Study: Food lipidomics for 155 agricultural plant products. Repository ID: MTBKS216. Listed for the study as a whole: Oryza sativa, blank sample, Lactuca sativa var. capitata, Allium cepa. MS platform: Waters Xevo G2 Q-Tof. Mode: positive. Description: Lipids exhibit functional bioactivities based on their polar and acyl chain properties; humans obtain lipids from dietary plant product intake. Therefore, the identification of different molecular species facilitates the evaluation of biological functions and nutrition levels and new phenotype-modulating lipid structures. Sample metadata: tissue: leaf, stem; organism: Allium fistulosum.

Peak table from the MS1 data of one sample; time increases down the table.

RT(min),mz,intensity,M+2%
7.51,860.778,4.1e2,-
7.51,967.824,3.0e2,-
7.52,149.023,9.8e2,-
7.52,888.797,6.1e2,-
7.52,811.738,3.3e2,-
7.52,539.595,3.2e2,-
7.52,715.502,2.6e2,-
7.53,704.620,4.9e2,-
7.53,534.425,4.6e2,-
7.53,1095.907,4.4e2,-
7.53,828.729,3.0e2,-
7.53,688.494,9.3e2,-
7.53,893.540,5.9e2,-
7.53,118.085,5.7e2,-
7.53,338.343,4.9e2,-
7.53,1111.927,4.5e2,-
7.53,167.035,4.2e2,-
7.53,1050.860,4.0e2,-
7.54,661.646,1.3e3,-
7.54,538.589,8.8e2,-
7.54,190.957,8.8e2,-
7.54,1035.893,7.7e2,-
7.54,997.863,6.7e2,-
7.54,445.375,5.2e2,-
7.54,536.287,4.7e2,-
7.54,369.354,4.7e2,-
7.54,683.631,3.6e2,-
7.54,710.494,2.8e2,-
7.55,766.687,9.1e2,-
7.55,369.346,6.0e2,-
7.55,1466.997,5.8e2,-
7.55,844.734,4.6e2,-
7.55,750.629,3.4e2,-
7.55,973.819,2.8e2,-
7.55,715.517,2.7e2,-
7.56,678.687,7.8e2,-
7.56,858.778,7.5e2,-
7.56,690.509,7.4e2,-
7.56,859.769,5.6e2,-
7.56,749.618,4.4e2,-
